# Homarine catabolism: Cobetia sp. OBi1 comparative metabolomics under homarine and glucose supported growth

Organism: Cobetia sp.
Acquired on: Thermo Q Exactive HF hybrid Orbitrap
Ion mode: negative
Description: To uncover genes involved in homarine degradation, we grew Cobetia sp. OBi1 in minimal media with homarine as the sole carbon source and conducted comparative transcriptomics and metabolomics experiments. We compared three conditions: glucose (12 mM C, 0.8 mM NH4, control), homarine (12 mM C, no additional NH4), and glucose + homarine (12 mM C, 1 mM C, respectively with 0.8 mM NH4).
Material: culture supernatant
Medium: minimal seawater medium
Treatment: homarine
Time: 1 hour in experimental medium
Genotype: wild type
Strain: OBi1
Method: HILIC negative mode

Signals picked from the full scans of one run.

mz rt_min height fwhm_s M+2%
131.071 2.24 6.9e5 4 -
151.006 2.24 6.6e5 4 -
196.054 2.24 5.8e5 4 -
121.029 2.25 8.0e6 4 -
138.019 2.25 4.6e6 4 -
94.029 2.25 1.5e6 4 -
129.055 2.25 7.9e5 5 -
172.040 2.25 6.5e5 5 -
119.024 2.25 6.1e5 5 -
187.097 2.25 4.9e5 5 -
312.171 2.25 4.5e5 4 -
186.113 2.27 1.7e6 4 -
228.034 2.27 1.0e6 5 -
204.034 2.27 6.7e5 5 -
188.035 2.27 4.7e5 6 -
237.092 2.33 8.8e6 283 5
166.054 2.33 1.4e6 258 -
95.979 2.33 8.6e5 14 -
411.057 2.33 5.7e5 29 -
154.947 2.33 4.7e5 103 -
106.040 2.39 5.1e6 4 -
76.969 2.39 2.0e6 133 -
107.035 2.39 1.0e6 4 -
132.056 2.39 7.2e5 5 -
109.040 2.39 5.8e5 4 -
91.029 2.39 5.6e5 4 -
61.987 2.45 4.5e6 25 -
201.023 2.48 5.2e5 25 -
80.964 2.52 1.1e6 36 -
114.935 2.52 1.1e6 12 -
337.907 2.52 8.7e5 16 -
116.934 2.52 5.4e5 14 -
172.957 2.54 1.2e6 103 -
170.061 2.54 4.5e5 23 -
116.928 2.60 6.3e5 39 -
214.081 2.62 4.7e5 8 -
139.965 2.63 2.3e6 16 -
83.024 2.63 8.5e5 10 -
107.035 2.63 5.4e5 8 -
106.040 2.65 2.3e6 9 -
114.935 2.77 4.4e5 19 -
135.944 2.80 1.3e6 13 -
61.987 2.83 4.2e6 14 -
106.040 2.83 3.1e6 5 -
107.035 2.83 5.4e5 5 -
132.056 2.83 5.0e5 4 -
133.991 2.92 7.1e5 28 -
200.002 2.95 1.1e6 37 -
96.976 2.95 6.4e5 108 -
129.060 2.98 6.0e6 22 -
61.987 2.98 4.4e6 14 -
136.991 3.09 1.1e6 27 -
107.035 3.11 5.0e5 4 -
173.986 3.20 7.3e5 11 -
215.002 3.20 5.1e5 30 -
227.997 3.23 6.9e6 15 5
83.024 3.24 7.9e5 6 -
109.040 3.26 6.2e5 5 -
106.040 3.27 3.6e6 5 -
107.035 3.27 7.6e5 5 -
65.013 3.27 6.0e5 5 -
82.040 3.27 5.9e5 7 -
91.029 3.27 5.4e5 5 -
61.987 3.29 4.2e6 18 -
80.964 3.29 1.0e6 40 -
152.035 3.30 5.2e5 67 -
138.019 3.30 5.0e5 49 -
116.928 3.35 5.8e5 20 -
106.040 3.41 3.1e6 4 -
255.233 3.41 2.7e6 297 -
107.035 3.41 7.7e5 5 -
96.976 3.41 6.6e5 37 -
94.029 3.44 5.1e5 35 -
61.987 3.49 4.1e6 7 -
106.040 3.63 2.4e6 5 -
135.944 3.63 1.0e6 59 -
107.035 3.63 6.5e5 4 -
109.040 3.63 5.2e5 4 -
76.969 3.64 2.0e6 67 -
61.987 3.69 4.4e6 8 -
95.979 3.73 9.8e5 41 -
61.987 3.75 4.7e6 5 -
116.928 3.75 6.1e5 27 -
106.040 3.76 2.5e6 4 -
107.035 3.76 5.5e5 4 -
61.987 3.81 4.7e6 4 -
76.969 3.81 2.1e6 15 -
94.980 3.82 1.7e7 272 -
115.026 3.82 4.6e6 16 -
114.019 3.82 2.5e6 17 -
95.979 3.90 9.1e5 18 -
76.969 3.97 1.9e6 8 -
107.035 4.02 6.6e5 5 -
109.040 4.02 4.4e5 8 -
96.976 4.04 6.5e5 59 -
122.024 4.05 5.6e7 24 -
235.954 4.05 6.5e5 14 -
424.010 4.05 4.4e5 17 -
94.029 4.07 9.4e5 26 -
80.964 4.10 9.2e5 45 -
211.947 4.13 7.3e5 67 -
284.268 4.13 4.8e5 268 -
318.988 4.14 9.0e5 21 -
106.040 4.16 3.7e6 5 -
209.949 4.23 3.9e6 68 -
62.013 4.28 4.6e5 6 -
179.087 4.29 9.5e5 30 -
325.185 4.29 5.9e5 204 -
106.040 4.31 6.1e6 3 -
107.035 4.31 9.3e5 5 -
109.040 4.31 6.2e5 3 -
146.965 4.34 1.6e6 17 -
106.040 4.38 2.5e6 3 -
83.024 4.38 9.4e5 6 -
61.861 4.41 6.1e5 5 -
61.861 4.51 6.3e5 6 -
106.040 4.61 1.4e6 5 -
83.024 4.61 6.4e5 5 -
61.978 4.63 1.2e6 29 -
94.029 4.64 8.5e5 24 -
61.861 4.69 1.1e6 5 -
61.978 4.70 1.6e6 22 -
214.081 4.72 5.7e5 25 -
322.070 4.75 5.5e5 50 -
62.013 4.81 4.5e5 6 -
106.040 4.85 3.9e6 7 -
61.861 4.87 1.2e6 11 -
146.965 4.88 2.3e6 49 -
62.000 4.91 4.4e5 8 -
62.023 4.93 4.9e5 15 -
124.983 4.94 9.0e5 51 -
61.962 4.97 6.3e5 28 -
227.172 4.97 4.9e5 20 -
62.013 4.97 4.5e5 8 -
61.861 4.99 1.2e6 9 -
61.951 4.99 5.6e5 73 -
210.950 5.03 5.9e5 65 -
61.978 5.05 2.1e6 13 -
161.913 5.11 8.4e5 60 -
106.040 5.18 4.5e6 4 -
62.023 5.18 5.3e5 24 -
61.962 5.19 5.9e5 6 -
273.077 5.19 5.4e5 35 -
61.978 5.22 1.9e6 3 -
62.991 5.24 2.1e6 67 -
61.977 5.25 1.9e6 4 -
62.032 5.27 4.5e5 7 -
92.050 5.28 3.7e6 8 -
61.978 5.30 2.0e6 4 -
61.861 5.30 1.3e6 18 -
61.998 5.30 8.8e5 4 -
227.168 5.30 5.8e5 38 -
62.023 5.31 5.4e5 14 -
218.042 5.36 1.1e6 29 -
61.953 5.37 4.7e5 11 -
61.996 5.38 2.3e6 67 -
336.084 5.43 9.3e5 18 -
63.991 5.46 1.3e7 74 -
106.040 5.46 2.9e6 6 -
355.090 5.46 1.1e6 23 -
199.036 5.47 1.9e6 23 -
62.114 5.47 1.8e6 36 -
61.978 5.47 1.7e6 6 -
62.023 5.47 5.4e5 13 -
62.984 5.49 6.7e6 71 -
61.987 5.52 1.4e9 77 -
61.861 5.54 1.2e6 19 -
62.023 5.57 5.9e5 8 -
61.998 5.57 5.6e5 11 -
137.043 5.62 5.4e6 35 -
61.953 5.62 4.4e5 16 -
61.978 5.63 1.6e6 11 -
94.029 5.63 6.3e5 28 -
448.148 5.63 5.8e5 27 -
215.083 5.63 5.2e5 20 -
185.108 5.65 3.5e6 17 -
136.040 5.66 6.3e7 32 -
229.098 5.66 1.5e7 18 -
92.050 5.66 1.0e7 29 -
170.084 5.66 4.4e6 18 -
247.109 5.66 3.2e6 17 -
177.066 5.66 2.6e6 22 -
203.119 5.66 6.8e5 13 -
323.160 5.66 4.7e5 16 -
122.024 5.68 2.2e7 26 -
366.147 5.68 1.4e6 17 -
459.205 5.68 6.2e5 8 -
154.050 5.68 5.8e5 20 -
227.164 5.68 4.6e5 31 -
198.041 5.69 3.5e6 11 -
179.087 5.69 1.4e6 25 -
335.089 5.69 1.1e6 16 -
180.030 5.69 5.7e5 22 -
110.060 5.71 5.8e6 18 -
322.157 5.71 2.4e6 17 -
248.113 5.71 4.7e5 18 -
106.040 5.72 3.8e6 4 -
270.125 5.72 1.1e6 18 -
83.024 5.73 1.1e6 4 -
93.053 5.75 6.7e5 30 -
186.111 5.76 6.0e5 14 -
269.091 5.81 4.9e5 25 -
172.957 5.82 5.1e5 24 -
191.009 5.85 7.2e5 19 -
256.237 5.85 4.8e5 93 -
172.991 5.87 4.4e5 23 -
61.978 5.87 4.3e5 4 -
283.265 5.88 1.8e6 118 -
76.969 5.90 2.1e6 28 -
89.023 5.90 1.1e6 17 -
311.169 5.90 4.9e5 128 -
214.082 5.91 5.0e5 4 -
188.004 5.94 6.2e5 10 -
83.024 6.03 9.2e5 6 -
95.979 6.04 9.7e5 49 -
205.160 6.06 7.1e5 486 -
200.002 6.12 3.5e7 19 4
106.040 6.25 2.6e6 4 -
107.035 6.25 5.1e5 5 -
109.040 6.25 4.6e5 6 -
96.976 6.28 6.8e5 52 -
80.964 6.48 8.8e5 93 -
209.949 6.52 8.3e5 21 -
146.965 6.52 6.2e5 23 -
235.954 6.54 6.1e5 51 -
214.081 6.54 6.1e5 12 -
106.040 6.57 4.9e6 4 -
83.024 6.57 1.6e6 4 -
109.040 6.57 1.1e6 4 -
107.035 6.57 1.0e6 4 -
82.040 6.57 7.6e5 4 -
91.029 6.57 6.5e5 4 -
65.013 6.57 6.4e5 4 -
92.024 6.57 5.9e5 4 -
132.056 6.57 5.7e5 4 -
145.051 6.57 4.5e5 5 -
214.018 6.64 9.3e5 13 -
106.040 6.73 5.8e6 4 -
83.024 6.73 1.8e6 4 -
109.040 6.73 1.0e6 4 -
107.035 6.73 9.8e5 4 -
132.056 6.73 7.5e5 5 -
82.040 6.73 6.9e5 4 -
91.029 6.73 6.3e5 5 -
145.051 6.73 5.5e5 6 -
92.024 6.73 5.5e5 5 -
82.029 6.73 4.6e5 6 -
172.991 6.76 2.2e7 15 5
83.024 6.83 9.5e5 4 -
128.034 6.83 5.7e5 14 -
96.976 6.86 6.8e5 30 -
107.035 6.94 5.3e5 12 -
95.979 7.12 1.1e6 55 -
83.024 7.12 9.1e5 4 -
107.035 7.12 4.4e5 4 -
75.008 7.21 8.7e5 12 -
75.008 7.25 1.1e6 11 -
80.964 7.28 1.0e6 31 -
91.029 7.28 4.7e5 5 -
107.035 7.31 7.3e5 5 -
214.081 7.31 5.5e5 5 -
132.056 7.31 4.8e5 6 -
142.917 7.31 4.6e5 16 -
80.916 7.34 3.5e6 16 -
78.918 7.35 3.1e6 15 -
136.040 7.35 1.4e6 52 -
254.882 7.37 4.9e5 18 -
252.884 7.37 4.7e5 16 -
106.040 7.41 2.9e6 6 -
107.035 7.41 8.8e5 6 -
95.979 7.52 1.1e6 13 -
166.054 7.59 1.5e6 200 -
96.976 7.61 7.6e5 21 -
228.034 7.67 1.5e6 14 -
95.979 7.73 1.1e6 48 -
138.019 7.84 6.1e5 27 -
106.040 7.85 3.4e6 10 -
165.981 7.87 1.3e6 14 -
237.092 7.88 1.0e7 137 -
239.088 7.88 5.2e5 114 -
107.035 7.90 9.1e5 10 -
132.056 7.90 5.9e5 9 -
411.058 7.91 1.2e6 49 -
83.024 7.96 7.9e5 7 -
109.040 7.96 5.6e5 12 -
167.997 7.98 1.1e6 13 -
238.095 7.98 9.2e5 134 -
137.986 8.09 6.8e6 13 -
214.082 8.29 4.9e5 16 -
106.040 8.32 3.1e6 5 -
109.040 8.32 7.7e5 5 -
208.935 8.35 2.3e6 16 -
210.932 8.35 8.8e5 15 -
80.964 8.37 9.7e5 37 -
153.039 8.38 8.6e5 15 -
212.075 8.40 1.4e8 975 4
286.913 8.41 8.6e5 16 -
61.987 8.54 8.5e6 19 -
76.969 8.57 2.4e6 334 -
96.976 8.57 7.6e5 58 -
106.040 8.59 2.6e6 10 -
187.097 8.59 9.4e5 10 -
116.928 8.62 7.2e5 169 -
95.979 8.65 1.1e6 38 -
88.003 8.65 6.7e5 12 -
135.944 8.73 1.0e6 64 -
145.051 8.77 4.4e5 6 -
83.024 8.79 8.9e5 5 -
176.993 8.85 4.0e6 14 -
177.991 8.87 4.7e5 12 -
96.976 8.93 7.1e5 21 -
96.976 8.98 7.5e5 7 -
177.981 8.98 6.0e5 13 -
107.035 8.99 8.2e5 7 -
91.029 8.99 4.6e5 7 -
167.057 9.07 6.9e5 13 -
159.077 9.10 5.6e5 13 -
132.056 9.10 5.3e5 7 -
106.040 9.12 2.9e6 7 -
129.018 9.12 1.3e6 13 -
95.979 9.12 9.9e5 14 -
61.987 9.15 7.3e6 30 -
214.082 9.16 4.5e5 10 -
96.977 9.24 6.4e5 11 -
166.054 9.27 1.1e6 75 -
96.976 9.29 6.9e5 5 -
115.003 9.30 2.5e6 14 -
107.035 9.30 9.5e5 7 -
132.056 9.30 6.5e5 7 -
403.979 9.30 5.7e5 14 -
106.040 9.32 4.1e6 7 -
109.040 9.32 1.0e6 6 -
71.013 9.32 6.5e5 16 -
65.013 9.32 6.5e5 4 -
230.013 9.33 6.7e6 14 4
190.991 9.37 6.1e5 17 -
96.976 9.41 7.2e5 14 -
61.987 9.47 7.2e6 34 -
145.051 9.47 5.2e5 8 -
95.975 9.49 2.2e6 13 -
141.066 9.49 6.7e5 12 -
160.061 9.61 1.6e6 10 -
96.976 9.66 7.0e5 8 -
95.979 9.72 1.1e6 42 -
221.024 9.78 6.5e5 12 -
83.024 9.80 1.1e6 4 -
145.051 9.80 7.0e5 4 -
91.029 9.80 6.6e5 6 -
65.013 9.80 5.2e5 4 -
92.024 9.80 4.5e5 4 -
80.964 9.81 8.6e5 68 -
128.032 9.89 2.2e6 15 -
61.987 9.94 6.5e6 5 -
107.035 9.98 1.4e6 6 -
132.056 9.98 9.7e5 6 -
194.906 10.08 6.3e5 210 -
137.940 10.09 1.1e6 114 -
95.979 10.09 1.1e6 16 -
96.976 10.09 7.8e5 30 -
229.018 10.16 4.7e5 12 -
83.024 10.19 8.9e5 18 -
91.029 10.19 5.0e5 7 -
138.019 10.20 5.9e5 18 -
61.987 10.23 6.9e6 21 -
135.944 10.23 2.8e6 115 -
174.954 10.25 4.9e5 208 -
95.979 10.34 1.1e6 40 -
61.987 10.36 6.1e6 9 -
116.928 10.36 5.8e5 6 -
96.976 10.39 7.3e5 13 -
155.059 10.44 5.1e5 22 -
94.980 10.48 2.0e7 400 -
96.976 10.48 7.3e5 37 -
116.928 10.53 6.0e5 96 -
145.051 10.55 5.5e5 4 -
121.029 10.59 2.7e6 15 -
165.019 10.62 8.0e6 14 -
61.987 10.64 6.3e6 12 -
310.903 10.64 4.8e5 167 -
131.035 10.67 5.9e5 7 -
130.040 10.67 5.3e5 7 -
118.040 10.67 5.0e5 6 -
120.056 10.69 5.4e5 8 -
106.040 10.70 7.3e6 7 -
107.035 10.70 2.2e6 7 -
109.040 10.70 1.7e6 6 -
132.056 10.70 1.3e6 8 -
145.051 10.70 1.1e6 5 -
91.029 10.70 9.4e5 9 -
163.062 10.70 6.4e5 4 -
121.051 10.70 6.1e5 6 -
136.051 10.70 5.8e5 4 -
171.067 10.70 5.8e5 6 -
92.024 10.70 5.6e5 6 -
148.051 10.70 5.2e5 6 -
122.035 10.70 5.1e5 7 -
105.045 10.70 4.8e5 8 -
159.067 10.70 4.5e5 6 -
157.051 10.70 4.5e5 6 -
173.957 10.75 8.0e5 163 -
